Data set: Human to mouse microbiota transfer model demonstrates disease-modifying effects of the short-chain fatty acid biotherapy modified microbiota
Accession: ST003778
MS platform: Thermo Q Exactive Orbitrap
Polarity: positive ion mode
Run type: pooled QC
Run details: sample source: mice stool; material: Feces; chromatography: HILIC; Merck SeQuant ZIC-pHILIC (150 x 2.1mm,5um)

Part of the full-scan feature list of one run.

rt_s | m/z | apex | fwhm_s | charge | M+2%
1354 | 204.1348 | 3.9e6 | 45 | 1 | -
1375 | 165.1027 | 1.5e6 | 48 | - | -
1383 | 90.0915 | 3.1e6 | 22 | 1 | -
1385 | 292.1507 | 4.5e6 | 55 | 1 | 3
1386 | 235.1082 | 1.5e6 | 55 | 1 | -
1391 | 250.1290 | 3.6e6 | 42 | 1 | -
1400 | 146.1291 | 1.5e6 | 48 | - | -
1404 | 175.1352 | 2.5e6 | 23 | - | -
1405 | 175.1449 | 2.4e6 | 15 | - | -
1405 | 175.1068 | 2.2e6 | 23 | - | -
1405 | 175.0987 | 1.8e6 | 12 | - | -
1405 | 116.0707 | 1.5e6 | 28 | - | -
1406 | 175.1034 | 2.6e6 | 19 | 1 | -
1406 | 197.1012 | 1.3e6 | 19 | - | -
1407 | 176.1161 | 3.5e6 | 25 | - | -
1407 | 175.1318 | 1.6e6 | 18 | - | -
1407 | 158.0926 | 1.4e6 | 23 | - | -
1408 | 219.1090 | 3.1e6 | 20 | 1 | -
1411 | 386.2070 | 2.9e6 | 21 | - | -
1411 | 174.1243 | 1.8e6 | 41 | - | -
1412 | 97.9914 | 4.8e6 | 121 | - | -
1412 | 175.0940 | 1.9e6 | 9 | - | -
1412 | 175.1487 | 1.6e6 | 8 | - | -
1412 | 130.0977 | 1.3e6 | 25 | - | -
1412 | 175.1399 | 1.2e6 | 10 | - | -
1420 | 232.1295 | 2.3e6 | 62 | 1 | -
1435 | 258.1564 | 1.2e6 | 53 | - | -
1436 | 133.1167 | 1.5e6 | 30 | 1 | -
1450 | 218.1139 | 4.3e6 | 63 | 1 | 2
1471 | 202.1192 | 2.0e6 | 75 | 1 | -
1478 | 228.1459 | 1.3e6 | 65 | - | -
1519 | 161.0918 | 1.4e6 | 33 | 1 | 6
1526 | 244.1409 | 1.8e6 | 71 | - | -
1551 | 137.0712 | 2.9e6 | 55 | - | -
1587 | 97.9915 | 4.7e6 | 137 | - | -
1587 | 172.1086 | 1.4e6 | 89 | 1 | -
1621 | 214.1302 | 1.4e6 | 35 | 1 | -
1623 | 234.0775 | 4.4e6 | 98 | 1 | -
1624 | 317.1726 | 3.4e6 | 8 | 1 | -
1625 | 277.1802 | 1.3e6 | 9 | 1 | -
